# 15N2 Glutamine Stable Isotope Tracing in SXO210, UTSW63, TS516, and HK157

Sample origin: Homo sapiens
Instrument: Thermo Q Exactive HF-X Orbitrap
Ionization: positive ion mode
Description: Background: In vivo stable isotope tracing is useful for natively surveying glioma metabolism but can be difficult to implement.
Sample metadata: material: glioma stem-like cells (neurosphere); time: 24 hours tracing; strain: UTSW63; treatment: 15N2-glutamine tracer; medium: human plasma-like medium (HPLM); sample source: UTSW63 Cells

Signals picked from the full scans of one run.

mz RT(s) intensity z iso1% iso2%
127.050 808 2.7e4 - - -
274.943 808 2.2e4 - - -
460.821 808 2.0e4 - - -
188.091 810 7.7e4 - - -
316.949 810 7.6e4 - - -
412.887 810 3.4e4 - - -
456.810 810 2.9e4 - - -
431.083 811 1.4e5 - - -
470.788 811 5.0e4 - - -
175.161 811 4.8e4 - - -
802.755 811 4.0e4 - - -
420.831 811 2.3e4 - - -
263.081 811 2.2e4 - - -
241.091 811 2.0e4 - - -
122.077 812 3.8e4 - - -
438.883 812 3.1e4 - - -
151.096 812 3.0e4 - - -
355.010 813 3.8e4 - - -
85.051 813 3.5e4 - - -
221.070 813 3.4e4 - - -
356.891 813 3.1e4 - - -
300.859 813 2.9e4 - - -
141.065 813 2.6e4 - - -
250.926 813 2.3e4 - - -
82.026 813 2.2e4 - - -
177.123 813 2.1e4 - - -
317.933 814 1.6e5 - - -
144.065 814 5.7e4 - - -
158.012 814 4.1e4 - - -
510.837 814 3.5e4 - - -
373.944 814 3.2e4 - - -
97.065 814 2.0e4 - - -
391.910 815 1.4e5 - - -
352.920 815 1.3e5 - - -
194.997 815 6.2e4 - - -
558.788 815 5.2e4 - - -
473.899 815 3.4e4 - - -
175.076 815 2.5e4 - - -
97.039 817 7.1e4 - - -
75.056 817 6.2e4 - - -
222.083 817 5.7e4 - - -
404.175 817 3.9e4 - - -
311.133 817 3.7e4 - - -
252.048 817 3.3e4 - - -
186.029 817 3.1e4 - - -
221.016 818 1.1e5 - - -
376.899 818 5.4e4 - - -
171.131 818 3.2e4 - - -
246.890 818 3.1e4 - - -
299.923 818 3.1e4 - - -
166.086 818 3.1e4 - - -
115.086 818 2.9e4 - - -
122.088 818 2.6e4 - - -
115.094 818 2.5e4 - - -
153.091 818 2.1e4 - - -
74.060 819 1.3e5 - - -
266.864 819 3.9e4 - - -
195.122 819 3.8e4 - - -
94.045 819 3.6e4 - - -
262.863 819 2.9e4 - - -
185.059 819 2.5e4 - - -
167.110 819 2.4e4 - - -
692.771 819 2.2e4 - - -
383.043 819 2.0e4 - - -
264.010 820 1.1e5 - - -
296.101 820 3.7e4 - - -
166.051 820 3.5e4 - - -
281.050 820 3.3e4 - - -
157.133 820 1.9e4 - - -
92.057 820 1.8e4 - - -
297.959 821 6.1e4 - - -
334.910 821 4.6e4 - - -
93.021 821 4.0e4 - - -
150.026 821 3.6e4 - - -
120.065 821 2.7e4 - - -
315.066 821 2.6e4 - - -
134.117 821 2.0e4 - - -
430.087 822 1.9e5 - - -
86.060 822 1.6e5 - - -
248.058 822 8.9e4 - - -
359.027 822 8.3e4 - - -
130.049 822 6.8e4 - - -
391.875 822 5.2e4 - - -
274.993 822 5.1e4 - - -
360.863 822 5.1e4 - - -
224.062 822 4.6e4 - - -
668.813 822 4.5e4 - - -
112.075 822 3.4e4 - - -
104.107 822 3.2e4 - - -
513.893 822 3.2e4 - - -
250.037 822 3.2e4 - - -
510.822 822 2.2e4 - - -
223.000 822 2.1e4 - - -
313.174 822 2.0e4 - - -
225.042 824 1.2e5 - - -
367.910 824 8.8e4 - - -
377.933 824 5.7e4 - - -
109.076 824 5.3e4 - - -
810.739 824 4.0e4 - - -
454.857 824 3.5e4 - - -
